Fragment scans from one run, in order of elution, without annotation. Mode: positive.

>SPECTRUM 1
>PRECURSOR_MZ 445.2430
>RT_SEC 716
|n|Product m/z|Abund|
|---|---|---|
|1|90.9764|9|
|2|107.9653|5|
|3|226.9528|4|
|4|341.1885|5|
|5|399.2387|16|
|6|400.2440|5|
|7|443.3026|11|
|8|443.3365|13|
|9|445.2420|100|

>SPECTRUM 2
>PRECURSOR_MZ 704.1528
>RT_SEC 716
|n|Product m/z|Abund|
|---|---|---|
|1|87.0453|28|
|2|158.9631|23|
|3|175.1345|7|
|4|200.1212|6|
|5|203.1294|9|
|6|226.9523|100|
|7|261.1693|13|
|8|362.9266|18|
|9|417.2477|8|
|10|430.9127|9|
|11|475.2840|8|
|12|686.8084|7|
|13|690.1332|15|
|14|690.4653|10|
|15|690.7968|9|
|16|700.7958|7|
|17|701.4821|16|
|18|702.4832|6|

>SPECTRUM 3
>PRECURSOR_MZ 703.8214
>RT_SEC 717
|n|Product m/z|Abund|
|---|---|---|
|1|87.0444|60|
|2|90.9764|11|
|3|158.9647|28|
|4|200.1245|12|
|5|203.1297|32|
|6|226.9524|100|
|7|229.1402|17|
|8|261.1714|12|
|9|294.9401|11|
|10|362.9273|12|
|11|417.2435|9|
|12|475.2921|11|
|13|616.4745|11|
|14|690.1348|13|
|15|690.4673|13|
|16|690.8018|11|
|17|700.4710|12|
|18|701.4724|26|

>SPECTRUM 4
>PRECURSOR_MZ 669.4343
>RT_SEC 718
|n|Product m/z|Abund|
|---|---|---|
|1|87.0462|11|
|2|90.9780|14|
|3|158.9635|48|
|4|226.9525|95|
|5|362.9255|7|
|6|646.4426|8|
|7|646.9333|6|
|8|666.7746|23|
|9|667.1111|38|
|10|667.4092|8|
|11|667.4540|24|
|12|667.7858|11|
|13|669.4333|100|

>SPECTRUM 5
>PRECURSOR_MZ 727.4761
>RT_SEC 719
|n|Product m/z|Abund|
|---|---|---|
|1|87.0428|9|
|2|90.9770|8|
|3|158.9651|9|
|4|203.1324|5|
|5|216.9231|24|
|6|226.9513|32|
|7|685.4235|5|
|8|705.4717|44|
|9|705.8067|48|
|10|706.1462|27|
|11|706.4713|14|
|12|706.8121|9|
|13|724.8164|34|
|14|725.1499|32|
|15|725.4150|6|
|16|725.4841|13|
|17|725.8226|14|
|18|727.4743|100|

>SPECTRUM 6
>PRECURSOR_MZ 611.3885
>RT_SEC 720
|n|Product m/z|Abund|
|---|---|---|
|1|87.0439|9|
|2|158.9653|11|
|3|200.9541|17|
|4|216.9239|14|
|5|226.9507|16|
|6|309.2814|9|
|7|588.8864|6|
|8|609.7359|7|
|9|611.3946|100|

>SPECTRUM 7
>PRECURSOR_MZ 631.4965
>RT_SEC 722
|n|Product m/z|Abund|
|---|---|---|
|1|90.9757|8|
|2|158.9661|11|
|3|189.0923|3|
|4|226.9534|36|
|5|232.1343|4|
|6|362.9271|3|
|7|364.1932|5|
|8|366.2112|3|
|9|615.4648|3|
|10|616.3766|2|
|11|616.4728|100|
|12|617.4768|44|
|13|618.4805|9|
|14|628.3926|5|
|15|629.4266|5|
|16|631.4917|6|

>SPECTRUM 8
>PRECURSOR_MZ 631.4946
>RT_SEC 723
|n|Product m/z|Abund|
|---|---|---|
|1|90.9772|10|
|2|158.9645|25|
|3|164.0683|6|
|4|216.9262|3|
|5|226.9525|43|
|6|232.1334|4|
|7|364.1912|5|
|8|616.4748|100|
|9|617.4226|6|
|10|617.4767|41|
|11|618.4881|7|
|12|628.4151|3|
|13|629.4162|8|
|14|631.4958|6|

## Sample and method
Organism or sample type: Mus musculus
MS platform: maXis
Preparation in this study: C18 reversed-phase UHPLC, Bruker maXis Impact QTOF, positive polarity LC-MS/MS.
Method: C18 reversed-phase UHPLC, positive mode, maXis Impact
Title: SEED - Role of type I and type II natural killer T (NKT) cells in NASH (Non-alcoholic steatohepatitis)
